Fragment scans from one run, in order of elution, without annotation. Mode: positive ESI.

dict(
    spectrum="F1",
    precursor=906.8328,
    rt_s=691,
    mass_to_charge=np.array([226.952,362.925,430.916,294.942,158.968,498.903,228.956,363.934,270.975,292.960,566.900,294.875,499.906,904.691,687.737,243.887,158.931,843.945]),
    ab=np.array([999,450,260,148,134,93,54,54,45,35,31,26,24,23,23,23,22,22])
)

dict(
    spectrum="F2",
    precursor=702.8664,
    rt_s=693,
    mass_to_charge=np.array([226.952,158.965,362.925,294.935,430.917,228.945,699.606,159.969,227.957,160.970,359.153,699.677,162.054,373.320]),
    ab=np.array([999,331,112,54,37,26,23,22,20,18,15,15,15,15])
)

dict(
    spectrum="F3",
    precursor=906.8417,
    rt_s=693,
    mass_to_charge=np.array([226.952,362.928,430.911,294.934,498.912,158.966,292.961,498.863,227.952,430.850,162.058,228.965,298.979,226.897,363.927,270.973,228.926,264.279]),
    ab=np.array([999,270,203,127,79,65,52,45,39,35,32,32,29,23,22,22,21,21])
)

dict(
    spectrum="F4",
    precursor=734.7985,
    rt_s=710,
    mass_to_charge=np.array([226.949,158.961,294.927,362.917,176.059,392.891,256.961,175.029,258.959,336.918,731.595,218.924,135.003,229.954]),
    ab=np.array([999,364,150,90,67,67,64,55,54,53,53,52,50,50])
)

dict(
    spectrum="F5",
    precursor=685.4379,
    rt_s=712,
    mass_to_charge=np.array([685.432,226.949,411.996,683.575,213.010,251.090,162.063,641.587]),
    ab=np.array([999,89,58,56,54,51,48,48])
)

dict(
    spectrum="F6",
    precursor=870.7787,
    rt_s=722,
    mass_to_charge=np.array([226.953,362.917,158.967,430.911,294.938,256.939,566.878,392.866,200.949,216.895,498.887,364.925,227.934,158.945,227.207,461.002,438.889,325.202]),
    ab=np.array([999,161,117,115,104,55,54,53,50,49,48,47,42,40,39,39,36,36])
)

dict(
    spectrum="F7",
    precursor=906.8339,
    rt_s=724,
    mass_to_charge=np.array([226.951,362.925,430.917,294.941,158.967,294.915,498.898,227.958,430.847,228.959,566.894,363.936,200.953,634.969,298.025,431.917,499.885,174.944]),
    ab=np.array([999,471,290,115,102,71,70,68,43,32,31,28,27,24,22,22,21,19])
)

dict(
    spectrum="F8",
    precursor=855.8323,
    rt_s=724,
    mass_to_charge=np.array([226.953,243.944,362.915,158.968,294.945,430.900,162.013,379.928,162.051,853.753,227.954,243.905,430.803,448.913,851.720,378.892,447.869,311.007]),
    ab=np.array([999,219,198,137,119,116,99,95,92,86,78,77,67,64,61,61,61,60])
)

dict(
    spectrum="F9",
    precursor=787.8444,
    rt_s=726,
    mass_to_charge=np.array([226.950,243.933,294.937,158.967,244.979,184.068,311.935,362.931,380.960,379.910,270.972,447.890,382.881,427.934,312.947,310.924,312.034,336.930]),
    ab=np.array([999,255,141,139,113,89,88,86,73,73,70,56,55,55,52,50,48,48])
)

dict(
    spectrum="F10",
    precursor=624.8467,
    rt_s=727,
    mass_to_charge=np.array([622.029,226.951,216.923,540.013,158.965,200.950,623.033,475.998,477.987,622.969,218.914,393.967,351.959,558.002,289.944,541.014,227.953,243.911]),
    ab=np.array([999,339,265,252,200,164,137,101,100,81,77,76,73,66,65,64,54,52])
)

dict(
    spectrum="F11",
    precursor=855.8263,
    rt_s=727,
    mass_to_charge=np.array([226.951,158.961,294.936,243.941,379.920,310.922,447.887,362.910,227.952,243.903,216.900,430.941,311.921,244.986,200.950,175.955,135.006,582.971]),
    ab=np.array([999,364,235,222,178,157,142,135,133,102,87,71,70,68,67,61,56,53])
)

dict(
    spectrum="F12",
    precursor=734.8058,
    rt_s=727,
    mass_to_charge=np.array([226.952,158.963,200.955,362.923,243.935,135.001,294.940,200.915,430.920,218.910,270.973,227.933,260.961,362.851,354.892,294.906,324.878,119.936]),
    ab=np.array([999,328,135,121,93,74,65,63,62,53,52,43,42,41,40,40,39,38])
)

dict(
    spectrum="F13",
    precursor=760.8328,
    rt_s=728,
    mass_to_charge=np.array([226.952,216.922,200.947,158.965,352.911,218.921,474.949,354.900,336.928,243.952,252.858,184.070,270.978,218.885,362.909,226.196,418.993,134.996]),
    ab=np.array([999,477,248,146,94,85,77,75,71,69,66,65,61,54,51,48,47,47])
)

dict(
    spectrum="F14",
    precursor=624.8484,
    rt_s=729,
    mass_to_charge=np.array([622.033,623.034,226.955,216.921,200.956,540.005,158.965,226.930,477.990,455.972,558.021,557.989,218.921,413.957,478.965,329.958,476.004,294.912]),
    ab=np.array([999,226,224,189,173,165,126,123,96,64,63,61,46,40,38,38,35,34])
)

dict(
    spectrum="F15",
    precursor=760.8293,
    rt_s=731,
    mass_to_charge=np.array([226.950,216.919,200.954,184.078,184.057,336.927,158.961,352.901,226.917,218.918,353.910,404.919,294.915,362.926,421.811,422.945,421.883,560.255]),
    ab=np.array([999,517,514,344,165,142,115,112,99,98,89,82,80,72,62,59,58,54])
)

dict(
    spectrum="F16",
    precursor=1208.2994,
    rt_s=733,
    mass_to_charge=np.array([226.950,430.907,1208.316,158.965,362.934,566.898,294.946,702.881,809.647,430.863,634.885,498.900,770.867,906.819,770.795,362.895,420.903,227.957]),
    ab=np.array([999,271,271,152,145,125,112,109,100,94,88,78,75,75,74,73,73,71])
)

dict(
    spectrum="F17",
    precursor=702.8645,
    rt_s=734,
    mass_to_charge=np.array([226.952,158.965,362.923,430.913,294.935,227.956,228.952]),
    ab=np.array([999,237,100,54,45,38,15])
)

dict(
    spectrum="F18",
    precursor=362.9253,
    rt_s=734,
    mass_to_charge=np.array([158.965,226.951,226.922,227.964,158.907]),
    ab=np.array([999,249,103,62,45])
)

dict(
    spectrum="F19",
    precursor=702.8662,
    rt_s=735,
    mass_to_charge=np.array([226.952,158.966,362.925,430.909,227.954,294.936,228.956]),
    ab=np.array([999,226,102,54,34,34,12])
)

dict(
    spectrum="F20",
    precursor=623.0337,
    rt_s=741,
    mass_to_charge=np.array([623.029,540.006,558.014,477.987,393.969,413.973,331.953,475.997,455.996,541.012,415.970,287.948,478.984,395.969,247.931,289.940,291.937,351.965]),
    ab=np.array([999,936,480,378,294,208,204,203,192,177,139,104,101,98,98,95,87,85])
)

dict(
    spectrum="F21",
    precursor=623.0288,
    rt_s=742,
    mass_to_charge=np.array([540.007,623.032,477.994,558.014,475.990,393.971,413.980,415.971,455.985,541.006,331.953,352.943,353.951,289.942,204.975,351.955,478.976,269.938]),
    ab=np.array([999,847,408,365,255,203,157,155,137,124,115,91,84,79,60,60,60,56])
)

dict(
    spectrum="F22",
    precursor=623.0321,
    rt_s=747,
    mass_to_charge=np.array([540.006,623.029,558.016,477.988,393.968,475.989,455.989,415.971,413.978,331.952,541.011,351.963,289.946,269.935,352.949,395.955,478.984,371.971]),
    ab=np.array([999,811,381,370,232,219,188,142,138,131,126,71,68,67,57,56,55,54])
)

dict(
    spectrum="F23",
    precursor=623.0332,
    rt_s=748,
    mass_to_charge=np.array([540.007,623.033,477.988,558.016,455.988,475.995,393.969,415.974,413.978,541.009,351.955,331.956,457.984,291.936,289.945,353.958,395.962,373.964]),
    ab=np.array([999,896,349,261,227,211,209,138,121,107,101,99,90,66,63,55,55,52])
)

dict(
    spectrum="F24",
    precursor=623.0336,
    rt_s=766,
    mass_to_charge=np.array([540.006,623.031,477.988,558.019,475.993,393.969,455.984,415.972,413.975,331.953,541.005,351.959,289.946,287.948,309.952,478.985,373.967,353.949]),
    ab=np.array([999,841,355,330,296,228,212,160,139,130,123,87,81,61,57,53,52,48])
)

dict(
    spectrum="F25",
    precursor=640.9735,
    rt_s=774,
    mass_to_charge=np.array([602.031,601.993]),
    ab=np.array([999,539])
)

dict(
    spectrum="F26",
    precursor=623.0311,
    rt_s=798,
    mass_to_charge=np.array([540.007,623.031,477.987,558.017,393.970,475.993,455.988,413.976,415.970,331.953,541.010,351.962,457.986,289.944,395.968,353.955,290.930,269.938]),
    ab=np.array([999,875,388,300,248,228,205,183,144,124,117,94,68,66,65,58,56,52])
)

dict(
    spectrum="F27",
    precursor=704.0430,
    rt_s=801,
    mass_to_charge=np.array([644.010,645.001,643.885,602.031,168.018,622.052,489.929,465.906]),
    ab=np.array([999,135,98,62,61,60,59,55])
)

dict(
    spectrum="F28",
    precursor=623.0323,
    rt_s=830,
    mass_to_charge=np.array([540.004,623.032,477.989,558.016,393.970,455.986,475.993,415.972,413.976,331.952,541.007,351.960,289.939,457.986,290.929,395.970,287.946,353.952]),
    ab=np.array([999,905,401,357,267,245,222,168,143,128,121,92,90,66,60,58,56,55])
)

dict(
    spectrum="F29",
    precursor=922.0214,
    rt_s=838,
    mass_to_charge=np.array([922.014,790.029,789.949,167.006,643.944,301.950,401.372]),
    ab=np.array([999,53,49,41,41,40,39])
)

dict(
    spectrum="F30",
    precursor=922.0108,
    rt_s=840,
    mass_to_charge=np.array([922.017,677.960,301.148,790.010,643.983,284.989,302.107]),
    ab=np.array([999,108,99,98,60,58,55])
)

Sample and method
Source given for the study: animalia
Instrument: maXis
Preparation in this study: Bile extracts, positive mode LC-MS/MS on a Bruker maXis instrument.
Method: positive mode LC-MS/MS, maXis
Material: bile
Dataset: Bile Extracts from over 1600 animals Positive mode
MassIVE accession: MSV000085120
